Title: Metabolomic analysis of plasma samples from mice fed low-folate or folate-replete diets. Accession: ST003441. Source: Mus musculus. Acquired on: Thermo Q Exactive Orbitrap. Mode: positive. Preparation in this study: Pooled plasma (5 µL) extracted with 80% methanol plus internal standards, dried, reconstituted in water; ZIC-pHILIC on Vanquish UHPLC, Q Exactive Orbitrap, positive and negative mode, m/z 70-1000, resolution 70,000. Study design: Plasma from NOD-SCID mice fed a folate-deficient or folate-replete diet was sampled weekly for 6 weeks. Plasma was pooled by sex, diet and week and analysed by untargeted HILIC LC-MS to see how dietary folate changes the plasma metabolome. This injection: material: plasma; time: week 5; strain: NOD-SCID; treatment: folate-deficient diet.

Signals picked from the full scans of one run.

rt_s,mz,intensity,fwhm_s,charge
398,169.134,6.8e4,10,-
399,126.103,7.2e5,151,-
399,172.116,3.5e5,166,-
399,129.066,2.2e5,36,-
399,144.066,1.9e5,28,-
399,359.145,1.4e5,15,-
399,836.411,1.1e5,8,-
400,103.955,6.1e5,151,-
400,199.064,2.2e5,12,-
400,828.265,1.3e5,17,-
400,353.207,1.3e5,57,-
400,438.179,7.5e4,10,-
400,127.050,7.0e4,17,-
401,172.060,4.1e5,13,-
401,497.133,3.9e5,20,-
401,171.076,2.1e5,18,-
401,519.116,2.0e5,24,-
401,126.055,1.4e5,15,-
401,222.097,1.2e5,15,-
401,195.123,8.9e4,30,-
401,304.899,7.6e4,10,-
401,168.102,7.1e4,6,-
402,266.075,7.3e5,14,1
402,455.180,7.0e5,14,1
402,90.091,4.5e5,43,-
402,130.061,2.1e5,13,-
402,904.590,1.4e5,30,-
402,214.143,1.2e5,17,-
402,873.566,1.1e5,8,-
402,208.108,8.9e4,20,-
404,212.103,5.5e5,51,-
404,204.087,4.3e5,17,-
404,365.206,3.9e5,103,-
404,186.124,3.6e5,106,-
404,859.259,1.6e5,8,-
404,322.187,1.4e5,17,-
404,282.049,1.3e5,14,-
404,391.960,1.0e5,10,-
404,342.118,1.0e5,12,-
404,176.114,7.5e4,11,-
